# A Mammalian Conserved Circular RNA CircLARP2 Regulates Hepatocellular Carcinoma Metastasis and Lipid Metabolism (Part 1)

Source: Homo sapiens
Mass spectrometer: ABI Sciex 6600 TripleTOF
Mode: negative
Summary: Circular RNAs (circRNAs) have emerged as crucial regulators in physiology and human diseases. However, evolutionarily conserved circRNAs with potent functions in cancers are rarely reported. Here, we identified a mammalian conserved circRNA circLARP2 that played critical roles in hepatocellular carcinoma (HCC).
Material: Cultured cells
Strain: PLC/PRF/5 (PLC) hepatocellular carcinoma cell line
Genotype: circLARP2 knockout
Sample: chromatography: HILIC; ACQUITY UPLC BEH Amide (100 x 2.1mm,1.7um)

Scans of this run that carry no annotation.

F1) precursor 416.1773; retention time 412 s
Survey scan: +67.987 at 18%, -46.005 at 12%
| m/z | Relative |
| :--- | :--- |
| 301.1513 | 100 |
| 145.0949 | 60 |
| 154.0611 | 60 |
| 184.0772 | 60 |
| 215.1505 | 60 |
| 96.0040 | 40 |
| 128.0326 | 40 |
| 185.0565 | 40 |
| 225.0919 | 40 |
| 239.0576 | 40 |
| 257.1615 | 40 |
| 313.1559 | 40 |
| 354.1647 | 40 |
| 398.1557 | 40 |
| 398.1838 | 40 |
| 96.9660 | 20 |
| 123.0546 | 20 |
| 131.0809 | 20 |
| 155.0428 | 20 |
| 158.1251 | 20 |
| 166.0621 | 20 |
| 167.0432 | 20 |

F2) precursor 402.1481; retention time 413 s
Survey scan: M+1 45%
| m/z | Relative |
| :--- | :--- |
| 206.0664 | 100 |
| 225.0982 | 64 |
| 154.0663 | 44 |
| 162.0791 | 33 |
| 182.0487 | 33 |
| 110.0692 | 22 |
| 71.0114 | 11 |
| 163.0986 | 11 |
| 204.0483 | 11 |
| 234.9993 | 11 |
| 301.1415 | 11 |
| 342.1441 | 11 |

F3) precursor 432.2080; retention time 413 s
| m/z | Relative |
| :--- | :--- |
| 358.1743 | 100 |
| 154.0541 | 40 |
| 206.0725 | 40 |
| 225.1024 | 40 |
| 388.1953 | 40 |
| 115.0526 | 20 |
| 145.0560 | 20 |
| 145.0949 | 20 |
| 155.0551 | 20 |
| 180.0559 | 20 |
| 188.0582 | 20 |
| 202.1060 | 20 |
| 212.1007 | 20 |
| 225.0940 | 20 |
| 328.1562 | 20 |
| 370.1518 | 20 |
| 372.2092 | 20 |
| 388.1621 | 20 |

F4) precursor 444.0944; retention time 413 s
| m/z | Relative |
| :--- | :--- |
| 239.0597 | 100 |
| 182.0449 | 71 |
| 409.1997 | 36 |
| 145.0577 | 18 |
| 153.0651 | 18 |
| 221.0415 | 18 |
| 223.0831 | 18 |
| 225.0940 | 18 |
| 311.2194 | 18 |
| 358.1557 | 18 |
| 426.0692 | 18 |
| 426.2316 | 18 |
| 433.1989 | 18 |

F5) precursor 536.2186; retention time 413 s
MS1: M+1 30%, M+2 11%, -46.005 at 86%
| m/z | Relative |
| :--- | :--- |
| 536.2231 | 100 |
| 492.1797 | 69 |
| 372.1469 | 45 |
| 328.1282 | 40 |
| 448.1682 | 25 |
| 61.9862 | 19 |
| 154.0594 | 19 |
| 182.0449 | 19 |
| 228.0572 | 19 |
| 239.0576 | 19 |
| 272.0838 | 19 |
| 416.1703 | 19 |
| 131.0423 | 12 |
| 211.0297 | 12 |
| 255.0590 | 12 |
| 354.1251 | 12 |
| 140.0068 | 6 |
| 141.0662 | 6 |
| 179.0938 | 6 |
| 202.0660 | 6 |
| 225.0961 | 6 |
| 245.0848 | 6 |

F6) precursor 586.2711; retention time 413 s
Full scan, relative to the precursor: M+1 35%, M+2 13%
| m/z | Relative |
| :--- | :--- |
| 492.1828 | 100 |
| 536.2068 | 100 |
| 328.1256 | 67 |
| 536.2589 | 67 |
| 100.0396 | 33 |
| 119.0353 | 33 |
| 175.0662 | 33 |
| 211.1073 | 33 |
| 219.0947 | 33 |
| 228.0593 | 33 |
| 255.0455 | 33 |
| 322.9866 | 33 |
| 365.1674 | 33 |
| 372.1414 | 33 |
| 372.1577 | 33 |
| 387.0721 | 33 |
| 444.0785 | 33 |
| 448.1742 | 33 |
| 492.1641 | 33 |
| 492.2233 | 33 |
| 537.2192 | 33 |

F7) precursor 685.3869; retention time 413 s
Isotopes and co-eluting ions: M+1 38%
| m/z | Relative |
| :--- | :--- |
| 685.3845 | 100 |
| 655.3682 | 17 |
| 383.2253 | 4 |
| 586.2734 | 4 |
| 365.1701 | 3 |
| 586.2972 | 3 |
| 656.3830 | 3 |
| 667.3506 | 3 |
| 119.0322 | 1 |
| 140.0168 | 1 |
| 154.0559 | 1 |
| 382.8733 | 1 |
| 415.2077 | 1 |
| 501.1010 | 1 |
| 536.2134 | 1 |
| 536.2426 | 1 |
| 587.2536 | 1 |
| 596.3152 | 1 |
| 625.0259 | 1 |
| 637.3639 | 1 |
| 655.4186 | 1 |
| 683.2011 | 1 |

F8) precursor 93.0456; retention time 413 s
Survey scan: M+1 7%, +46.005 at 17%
| m/z | Relative |
| :--- | :--- |
| 93.0451 | 100 |

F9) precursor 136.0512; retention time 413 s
| m/z | Relative |
| :--- | :--- |
| 78.9564 | 100 |

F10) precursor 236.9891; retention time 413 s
| m/z | Relative |
| :--- | :--- |
| 42.9981 | 100 |
| 120.9747 | 100 |
| 138.9828 | 100 |
| 218.8534 | 100 |

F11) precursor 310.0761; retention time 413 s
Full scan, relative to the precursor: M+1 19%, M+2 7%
| m/z | Relative |
| :--- | :--- |
| 154.0611 | 100 |
| 110.0707 | 25 |
| 225.0981 | 25 |
| 163.0968 | 20 |
| 155.0690 | 15 |
| 61.9884 | 10 |
| 181.1114 | 10 |
| 88.0423 | 5 |
| 93.0410 | 5 |
| 96.0164 | 5 |
| 113.0687 | 5 |
| 132.0253 | 5 |
| 133.0087 | 5 |
| 146.0698 | 5 |
| 148.0344 | 5 |
| 155.0446 | 5 |
| 164.0834 | 5 |
| 207.0903 | 5 |
| 256.1013 | 5 |

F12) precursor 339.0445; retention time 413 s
| m/z | Relative |
| :--- | :--- |
| 120.0123 | 100 |
| 154.0593 | 39 |
| 143.0491 | 30 |
| 59.0158 | 20 |
| 155.0638 | 20 |
| 163.0214 | 20 |
| 123.0499 | 10 |
| 155.0410 | 10 |
| 175.0197 | 10 |
| 225.0939 | 10 |
| 238.1264 | 10 |

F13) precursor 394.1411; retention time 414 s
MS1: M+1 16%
| m/z | Relative |
| :--- | :--- |
| 154.0611 | 100 |
| 225.0981 | 100 |
| 58.0290 | 67 |
| 59.0169 | 67 |
| 143.0373 | 67 |
| 143.0491 | 67 |
| 173.0548 | 67 |
| 225.1129 | 67 |
| 239.0684 | 67 |
| 364.1317 | 67 |
| 89.0233 | 33 |
| 100.0340 | 33 |
| 108.0515 | 33 |
| 111.0088 | 33 |
| 128.0309 | 33 |
| 129.0713 | 33 |
| 134.0512 | 33 |
| 175.0178 | 33 |
| 225.0834 | 33 |

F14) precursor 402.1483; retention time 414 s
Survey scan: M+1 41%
| m/z | Relative |
| :--- | :--- |
| 225.0981 | 100 |
| 154.0646 | 32 |
| 206.0644 | 32 |
| 162.0737 | 19 |
| 88.0463 | 13 |
| 110.0721 | 13 |
| 162.0845 | 13 |
| 163.0986 | 13 |
| 78.9564 | 6 |
| 88.0357 | 6 |
| 96.9646 | 6 |
| 137.0317 | 6 |
| 163.1093 | 6 |
| 198.0177 | 6 |
| 211.0052 | 6 |
| 218.0497 | 6 |
| 221.0457 | 6 |
| 229.1683 | 6 |
| 237.9725 | 6 |

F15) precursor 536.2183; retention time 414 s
| m/z | Relative |
| :--- | :--- |
| 492.1889 | 100 |
| 328.1180 | 55 |
| 372.1468 | 45 |
| 416.1730 | 21 |
| 228.0550 | 19 |
| 448.1592 | 19 |
| 211.0338 | 15 |
| 61.9884 | 11 |
| 225.1087 | 11 |
| 272.0791 | 11 |
| 435.1722 | 11 |
| 74.0254 | 8 |
| 119.0414 | 8 |
| 126.0718 | 8 |
| 154.0576 | 8 |
| 210.0918 | 8 |
| 245.1001 | 8 |
| 253.0969 | 8 |
| 255.0567 | 8 |
| 311.0979 | 8 |
| 315.1333 | 8 |
| 316.1168 | 8 |

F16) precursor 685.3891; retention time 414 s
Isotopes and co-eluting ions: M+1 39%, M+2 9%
| m/z | Relative |
| :--- | :--- |
| 685.3806 | 100 |
| 655.3969 | 14 |
| 536.2100 | 5 |
| 328.1180 | 4 |
| 536.2327 | 4 |
| 372.1631 | 3 |
| 383.2252 | 3 |
| 492.1827 | 3 |
| 667.3796 | 3 |
| 311.0929 | 2 |
| 372.1441 | 2 |
| 448.1711 | 2 |
| 536.1937 | 2 |
| 596.3220 | 2 |
| 596.3425 | 2 |
| 637.3637 | 2 |
| 656.3613 | 2 |
| 167.0377 | 1 |
| 245.0891 | 1 |
| 383.2472 | 1 |
| 397.2113 | 1 |
| 415.2248 | 1 |

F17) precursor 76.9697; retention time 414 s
| m/z | Relative |
| :--- | :--- |
| 59.9717 | 100 |
| 59.9673 | 75 |
| 76.9688 | 50 |

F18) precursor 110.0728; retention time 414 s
| m/z | Relative |
| :--- | :--- |
| 76.9713 | 100 |

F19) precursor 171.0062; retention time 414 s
| m/z | Relative |
| :--- | :--- |
| 78.9589 | 100 |

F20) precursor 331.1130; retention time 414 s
| m/z | Relative |
| :--- | :--- |
| 154.0628 | 100 |
| 78.9614 | 55 |
| 171.0072 | 48 |
| 93.0424 | 9 |
| 137.0350 | 9 |
| 176.0436 | 9 |
| 215.1483 | 9 |
| 59.0125 | 5 |
| 81.0388 | 5 |
| 96.9729 | 5 |
| 136.0466 | 5 |
| 138.9762 | 5 |
| 145.1017 | 5 |
| 152.9973 | 5 |
| 158.1268 | 5 |
| 172.0691 | 5 |
| 202.1179 | 5 |
| 258.9198 | 5 |
| 301.1414 | 5 |

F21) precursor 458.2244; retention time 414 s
| m/z | Relative |
| :--- | :--- |
| 214.0471 | 100 |
| 458.2217 | 31 |
| 145.0577 | 27 |
| 153.0008 | 16 |
| 199.0136 | 16 |
| 428.2093 | 16 |
| 78.9614 | 11 |
| 115.0510 | 11 |
| 140.0101 | 11 |
| 154.0611 | 11 |
| 197.0994 | 11 |
| 200.0199 | 11 |
| 242.1481 | 11 |
| 256.0585 | 11 |
| 283.1430 | 11 |
| 313.1360 | 11 |
| 354.2122 | 11 |
| 41.9969 | 5 |
| 97.0366 | 5 |
| 114.0539 | 5 |
| 127.0455 | 5 |
| 145.0712 | 5 |

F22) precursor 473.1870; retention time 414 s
| m/z | Relative |
| :--- | :--- |
| 225.1003 | 100 |
| 154.0593 | 21 |
| 458.2127 | 12 |
| 145.0678 | 9 |
| 110.0721 | 6 |
| 181.1114 | 6 |
| 375.0311 | 6 |
| 405.1592 | 6 |
| 428.2035 | 6 |
| 128.0309 | 3 |
| 182.0411 | 3 |
| 207.0883 | 3 |
| 214.0430 | 3 |
| 226.0837 | 3 |
| 242.1437 | 3 |
| 247.0796 | 3 |
| 313.1484 | 3 |
| 313.1583 | 3 |
| 359.1429 | 3 |
| 385.1559 | 3 |
| 429.2480 | 3 |

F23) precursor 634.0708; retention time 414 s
| m/z | Relative |
| :--- | :--- |
| 634.0654 | 100 |
| 134.0463 | 17 |
| 225.0960 | 11 |
| 328.0365 | 11 |
| 346.0486 | 11 |
| 207.0357 | 8 |
| 110.0692 | 6 |
| 160.0586 | 6 |
| 210.9929 | 6 |
| 305.0064 | 6 |
| 366.9551 | 6 |
| 375.0447 | 6 |
| 429.2480 | 6 |
| 499.0019 | 6 |
| 78.9601 | 3 |
| 158.9212 | 3 |
| 211.0052 | 3 |
| 268.9845 | 3 |
| 305.0187 | 3 |
| 366.9632 | 3 |
| 450.9776 | 3 |
| 498.9642 | 3 |

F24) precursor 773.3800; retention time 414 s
| m/z | Relative |
| :--- | :--- |
| 773.3733 | 100 |
| 671.3130 | 20 |
| 375.0338 | 11 |
| 743.3665 | 7 |
| 406.2432 | 5 |
| 376.0386 | 3 |
| 450.2409 | 3 |
| 743.3359 | 3 |
| 755.3559 | 3 |
| 229.0811 | 1 |
| 252.1589 | 1 |
| 376.0141 | 1 |
| 406.2233 | 1 |
| 450.2081 | 1 |
| 634.0477 | 1 |
| 672.2854 | 1 |
| 713.3642 | 1 |
| 714.0323 | 1 |
| 725.3447 | 1 |
| 770.9017 | 1 |

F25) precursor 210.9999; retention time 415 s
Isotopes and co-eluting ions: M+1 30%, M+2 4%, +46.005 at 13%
| m/z | Relative |
| :--- | :--- |
| 167.9998 | 100 |
| 78.9576 | 67 |
| 110.0722 | 67 |
| 71.0126 | 33 |
| 112.0029 | 33 |
| 167.9888 | 33 |

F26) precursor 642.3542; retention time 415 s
| m/z | Relative |
| :--- | :--- |
| 111.0191 | 100 |
| 632.0220 | 100 |
| 632.0433 | 100 |
| 398.9861 | 67 |
| 110.9807 | 33 |
| 300.7344 | 33 |
| 337.0302 | 33 |
| 337.0405 | 33 |
| 399.0057 | 33 |
| 530.0814 | 33 |
| 548.0961 | 33 |
| 612.3322 | 33 |
| 640.3294 | 33 |

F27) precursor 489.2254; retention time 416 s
| m/z | Relative |
| :--- | :--- |
| 445.2045 | 100 |
| 171.0441 | 65 |
| 113.0388 | 52 |
| 74.0242 | 39 |
| 415.1677 | 39 |
| 415.1906 | 39 |
| 100.0438 | 26 |
| 127.0519 | 26 |
| 154.0594 | 26 |
| 172.0747 | 26 |
| 196.0730 | 26 |
| 225.1046 | 26 |
| 142.0543 | 13 |
| 143.0408 | 13 |
| 154.0071 | 13 |
| 154.0175 | 13 |
| 172.0637 | 13 |
| 179.0430 | 13 |
| 244.1157 | 13 |
| 271.1020 | 13 |
| 307.1108 | 13 |
| 415.2192 | 13 |

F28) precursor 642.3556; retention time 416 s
| m/z | Relative |
| :--- | :--- |
| 642.3579 | 100 |
| 501.2143 | 21 |
| 501.2395 | 15 |
| 530.0815 | 15 |
| 114.0615 | 5 |
| 226.1007 | 5 |
| 280.1271 | 5 |
| 305.0115 | 5 |
| 329.1523 | 5 |
| 417.0021 | 5 |
| 502.2183 | 5 |
| 530.0977 | 5 |
| 625.3037 | 5 |

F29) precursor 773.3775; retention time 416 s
| m/z | Relative |
| :--- | :--- |
| 773.3737 | 100 |
| 375.0422 | 19 |
| 642.3615 | 5 |
| 642.3401 | 3 |
| 743.3478 | 3 |
| 743.3593 | 3 |
| 770.9489 | 3 |
| 376.1014 | 1 |
| 429.9326 | 1 |
| 501.2018 | 1 |
| 516.9644 | 1 |
| 557.2896 | 1 |
| 619.0020 | 1 |
| 642.0695 | 1 |
| 642.3009 | 1 |
| 643.0739 | 1 |
| 711.9691 | 1 |
| 743.3248 | 1 |
| 743.3976 | 1 |
| 744.3901 | 1 |
| 770.9684 | 1 |

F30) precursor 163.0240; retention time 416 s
| m/z | Relative |
| :--- | :--- |
| 43.0258 | 100 |

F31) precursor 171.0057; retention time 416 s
| m/z | Relative |
| :--- | :--- |
| 78.9614 | 100 |

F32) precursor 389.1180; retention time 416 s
| m/z | Relative |
| :--- | :--- |
| 100.0410 | 100 |
| 59.0169 | 75 |
| 301.1538 | 75 |
| 329.0886 | 75 |
| 101.0230 | 50 |
| 145.0950 | 50 |
| 154.0681 | 50 |
| 177.0369 | 50 |
| 89.0207 | 25 |
| 167.0505 | 25 |
| 202.1160 | 25 |
| 215.1381 | 25 |
| 215.1505 | 25 |
| 331.1489 | 25 |
| 331.1667 | 25 |
| 359.1803 | 25 |

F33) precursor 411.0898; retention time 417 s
| m/z | Relative |
| :--- | :--- |
| 138.9862 | 100 |
| 223.0034 | 67 |
| 120.9748 | 33 |
| 145.0933 | 33 |
| 176.0362 | 33 |
| 198.0535 | 33 |
| 282.1462 | 33 |

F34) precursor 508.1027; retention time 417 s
| m/z | Relative |
| :--- | :--- |
| 346.0592 | 100 |
| 448.0821 | 100 |
| 78.9602 | 50 |
| 346.0095 | 50 |
| 346.0383 | 50 |

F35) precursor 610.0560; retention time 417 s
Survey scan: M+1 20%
| m/z | Relative |
| :--- | :--- |
| 111.0192 | 100 |
| 305.0139 | 100 |
| 498.0296 | 100 |
| 211.0053 | 75 |
| 287.0150 | 75 |
| 304.0331 | 75 |
| 384.9823 | 75 |
| 499.0178 | 75 |
| 78.9639 | 50 |
| 96.9702 | 50 |
| 110.0353 | 50 |
| 286.9983 | 50 |
| 307.1108 | 50 |
| 322.0430 | 50 |
| 366.9688 | 50 |
| 510.0009 | 50 |
| 567.0377 | 50 |
| 158.9142 | 25 |
| 174.9789 | 25 |
| 192.9883 | 25 |
| 254.9289 | 25 |
| 254.9446 | 25 |

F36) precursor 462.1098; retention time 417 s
| m/z | Relative |
| :--- | :--- |
| 300.0380 | 100 |
| 132.0318 | 80 |
| 78.9614 | 40 |
| 86.0249 | 40 |
| 307.1083 | 40 |
| 307.1230 | 40 |
| 78.9539 | 20 |
| 96.9702 | 20 |
| 100.0368 | 20 |
| 101.0315 | 20 |
| 154.0663 | 20 |
| 193.0664 | 20 |
| 225.0877 | 20 |
| 241.0082 | 20 |
| 242.0892 | 20 |
| 282.0424 | 20 |
| 444.1022 | 20 |

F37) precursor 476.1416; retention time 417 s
| m/z | Relative |
| :--- | :--- |
| 100.0382 | 100 |
| 146.0426 | 100 |
| 300.0428 | 100 |
| 78.9626 | 67 |
| 307.1132 | 67 |
| 78.9165 | 33 |
| 89.0234 | 33 |
| 96.9688 | 33 |
| 119.0322 | 33 |
| 128.0326 | 33 |
| 132.0286 | 33 |
| 196.0651 | 33 |
| 199.0156 | 33 |
| 211.1298 | 33 |
| 214.0102 | 33 |
| 214.0472 | 33 |
| 214.0677 | 33 |
| 271.0997 | 33 |
| 329.1064 | 33 |
| 375.0312 | 33 |
| 391.1299 | 33 |
| 432.2022 | 33 |

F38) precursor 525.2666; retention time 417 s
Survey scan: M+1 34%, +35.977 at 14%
| m/z | Relative |
| :--- | :--- |
| 525.2592 | 100 |
| 195.0493 | 11 |
| 495.2519 | 11 |
| 451.2762 | 7 |
| 119.0337 | 4 |
| 177.0406 | 4 |
| 211.0991 | 4 |
| 225.0856 | 4 |
| 300.0306 | 4 |
| 352.2318 | 4 |
| 451.2404 | 4 |
| 495.2206 | 4 |
| 507.2217 | 4 |
| 507.2470 | 4 |
| 507.2660 | 4 |

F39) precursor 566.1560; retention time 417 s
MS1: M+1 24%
| m/z | Relative |
| :--- | :--- |
| 61.9895 | 100 |
| 61.9962 | 39 |
| 195.0512 | 26 |
| 329.0885 | 26 |
| 375.0475 | 26 |
| 451.2732 | 26 |
| 525.2559 | 26 |
| 100.0382 | 13 |
| 119.0307 | 13 |
| 307.1058 | 13 |
| 390.0219 | 13 |
| 522.1946 | 13 |
| 525.2205 | 13 |

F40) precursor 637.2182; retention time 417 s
| m/z | Relative |
| :--- | :--- |
| 307.1157 | 100 |
| 375.0394 | 16 |
| 119.0337 | 12 |
| 86.0249 | 8 |
| 89.0247 | 8 |
| 100.0396 | 8 |
| 133.0169 | 4 |
| 154.0611 | 4 |
| 160.0587 | 4 |
| 220.0775 | 4 |
| 329.0885 | 4 |
| 372.1496 | 4 |
| 375.0149 | 4 |
| 555.0758 | 4 |
| 637.2185 | 4 |

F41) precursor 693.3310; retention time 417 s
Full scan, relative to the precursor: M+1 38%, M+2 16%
| m/z | Relative |
| :--- | :--- |
| 693.3312 | 100 |
| 307.1157 | 17 |
| 648.2652 | 10 |
| 573.2983 | 5 |
| 648.2867 | 5 |
| 329.0860 | 2 |
| 390.7660 | 2 |
| 539.2241 | 2 |
| 637.1972 | 2 |
| 649.2673 | 2 |
| 663.3240 | 2 |
| 675.3093 | 2 |

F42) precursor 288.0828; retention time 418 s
| m/z | Relative |
| :--- | :--- |
| 71.0161 | 100 |
| 88.0371 | 100 |
| 93.0438 | 100 |
| 110.0736 | 100 |
| 115.0059 | 100 |
| 115.0872 | 100 |
| 132.0286 | 100 |
| 137.0350 | 100 |
| 154.0559 | 100 |
| 41.9960 | 50 |
| 61.9851 | 50 |
| 78.9564 | 50 |
| 95.0249 | 50 |
| 96.0096 | 50 |
| 110.0250 | 50 |
| 113.0224 | 50 |
| 113.0373 | 50 |
| 118.0394 | 50 |
| 155.0446 | 50 |
| 155.0533 | 50 |
| 168.0162 | 50 |

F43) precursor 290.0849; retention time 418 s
| m/z | Relative |
| :--- | :--- |
| 128.0342 | 100 |
| 168.0271 | 100 |

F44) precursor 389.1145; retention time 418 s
| m/z | Relative |
| :--- | :--- |
| 59.0104 | 100 |
| 182.0468 | 100 |
| 86.0158 | 50 |
| 119.0368 | 50 |
| 126.0166 | 50 |
| 129.0202 | 50 |
| 142.0493 | 50 |
| 149.0122 | 50 |
| 160.0569 | 50 |
| 168.0235 | 50 |
| 263.0558 | 50 |
| 307.1107 | 50 |
| 329.0834 | 50 |

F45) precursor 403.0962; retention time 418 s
| m/z | Relative |
| :--- | :--- |
| 78.9626 | 100 |
| 225.1066 | 100 |
| 154.0594 | 67 |
| 155.0621 | 67 |
| 164.1015 | 67 |
| 226.1049 | 67 |
| 307.1206 | 67 |
| 59.0158 | 33 |
| 74.0218 | 33 |
| 86.0302 | 33 |
| 89.0273 | 33 |
| 101.0258 | 33 |
| 111.0754 | 33 |
| 119.0276 | 33 |
| 163.0914 | 33 |
| 176.0511 | 33 |
| 225.0813 | 33 |
| 226.0817 | 33 |
| 258.1246 | 33 |

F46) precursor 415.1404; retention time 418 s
| m/z | Relative |
| :--- | :--- |
| 154.0611 | 100 |
| 225.1003 | 100 |
| 89.0234 | 50 |
| 101.0230 | 50 |
| 143.0323 | 50 |
| 241.9689 | 50 |

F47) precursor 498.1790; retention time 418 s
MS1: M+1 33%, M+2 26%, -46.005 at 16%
| m/z | Relative |
| :--- | :--- |
| 154.0594 | 100 |
| 321.1232 | 75 |
| 100.0424 | 50 |
| 307.1157 | 50 |
| 321.1131 | 50 |
| 89.0234 | 25 |
| 119.0261 | 25 |
| 168.0726 | 25 |
| 225.0961 | 25 |
| 276.9706 | 25 |
| 323.0473 | 25 |

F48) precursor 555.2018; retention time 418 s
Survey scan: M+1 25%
| m/z | Relative |
| :--- | :--- |
| 225.0961 | 100 |
| 154.0698 | 10 |
| 307.1132 | 5 |
| 555.1950 | 5 |
| 110.0736 | 2 |
| 163.1040 | 2 |
| 226.1028 | 2 |
| 276.9729 | 2 |
| 321.1257 | 2 |
| 329.0732 | 2 |
| 334.1190 | 2 |
| 334.1344 | 2 |
| 496.0653 | 2 |
| 535.9987 | 2 |

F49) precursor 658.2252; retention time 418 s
| m/z | Relative |
| :--- | :--- |
| 225.1003 | 100 |
| 154.0559 | 42 |
| 161.0486 | 42 |
| 71.0161 | 14 |
| 89.0273 | 14 |
| 113.0194 | 14 |
| 113.0328 | 14 |
| 307.1255 | 14 |
| 329.0936 | 14 |
| 341.1053 | 14 |
| 555.2347 | 14 |
| 556.0065 | 14 |

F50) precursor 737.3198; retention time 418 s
| m/z | Relative |
| :--- | :--- |
| 658.2924 | 100 |
| 161.0415 | 50 |
| 341.1001 | 50 |
| 515.0460 | 50 |
| 617.2621 | 50 |
| 658.2311 | 50 |
| 658.3284 | 50 |

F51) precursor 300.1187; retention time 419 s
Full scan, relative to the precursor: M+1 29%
| m/z | Relative |
| :--- | :--- |
| 130.0501 | 100 |
| 113.0329 | 67 |
| 144.0812 | 67 |
| 78.9589 | 33 |
| 154.0524 | 33 |
| 182.0905 | 33 |

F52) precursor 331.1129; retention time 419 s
| m/z | Relative |
| :--- | :--- |
| 154.0611 | 100 |
| 137.0400 | 8 |
| 78.9602 | 7 |
| 93.0478 | 7 |
| 110.0722 | 6 |
| 171.0054 | 4 |
| 108.0618 | 3 |
| 152.9973 | 3 |

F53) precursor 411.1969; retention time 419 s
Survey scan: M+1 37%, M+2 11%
| m/z | Relative |
| :--- | :--- |
| 132.0560 | 100 |
| 145.0983 | 67 |
| 154.0594 | 67 |
| 193.0723 | 67 |
| 203.0960 | 67 |
| 235.0919 | 67 |
| 381.1898 | 67 |
| 94.9811 | 33 |
| 113.0358 | 33 |
| 160.9916 | 33 |
| 162.9892 | 33 |
| 167.0396 | 33 |
| 186.9826 | 33 |
| 204.9908 | 33 |
| 221.1293 | 33 |
| 221.1419 | 33 |
| 222.9992 | 33 |
| 230.0498 | 33 |
| 235.0790 | 33 |
| 238.1655 | 33 |

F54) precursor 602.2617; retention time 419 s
| m/z | Relative |
| :--- | :--- |
| 346.0591 | 100 |
| 381.1815 | 100 |
| 101.0244 | 50 |
| 153.0686 | 50 |
| 307.1699 | 50 |
| 397.9596 | 50 |
| 402.9873 | 50 |
| 558.0527 | 50 |
| 572.2189 | 50 |
| 572.2525 | 50 |

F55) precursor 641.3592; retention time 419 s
| m/z | Relative |
| :--- | :--- |
| 602.2800 | 100 |
| 95.9779 | 50 |
| 554.3213 | 50 |
| 597.3245 | 50 |
| 611.3313 | 50 |

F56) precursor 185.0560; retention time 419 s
| m/z | Relative |
| :--- | :--- |
| 82.0323 | 100 |

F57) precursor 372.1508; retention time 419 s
| m/z | Relative |
| :--- | :--- |
| 211.0399 | 100 |
| 101.0696 | 50 |
| 103.0256 | 50 |
| 154.0611 | 50 |
| 182.0430 | 50 |
| 195.0453 | 50 |

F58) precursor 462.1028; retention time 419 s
| m/z | Relative |
| :--- | :--- |
| 145.0628 | 100 |
| 342.1416 | 28 |
| 242.0739 | 25 |
| 300.0477 | 24 |
| 78.9626 | 20 |
| 113.0358 | 20 |
| 127.0471 | 15 |
| 96.9674 | 10 |
| 127.0535 | 10 |
| 132.0286 | 10 |
| 225.0497 | 10 |
| 59.0136 | 5 |
| 78.9165 | 5 |
| 96.0041 | 5 |
| 96.9716 | 5 |
| 99.0526 | 5 |
| 132.0383 | 5 |
| 154.0559 | 5 |
| 176.0474 | 5 |
| 179.0374 | 5 |
| 198.0870 | 5 |
| 224.0622 | 5 |

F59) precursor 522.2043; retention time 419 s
| m/z | Relative |
| :--- | :--- |
| 492.1860 | 100 |
| 328.1232 | 56 |
| 211.0338 | 47 |
| 372.1523 | 47 |
| 492.1985 | 47 |
| 228.0593 | 38 |
| 131.0471 | 19 |
| 272.0838 | 19 |
| 355.1280 | 19 |
| 391.1439 | 19 |
| 448.1742 | 19 |
| 141.0162 | 9 |
| 145.0645 | 9 |
| 170.0550 | 9 |
| 196.0691 | 9 |
| 212.0209 | 9 |
| 228.0742 | 9 |
| 245.0804 | 9 |
| 271.1159 | 9 |
| 307.1107 | 9 |
| 311.0856 | 9 |
| 328.0977 | 9 |

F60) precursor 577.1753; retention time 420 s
| m/z | Relative |
| :--- | :--- |
| 492.1922 | 100 |
| 269.0606 | 25 |
| 269.0814 | 25 |
| 328.1282 | 25 |
| 356.1535 | 25 |
| 448.1594 | 25 |
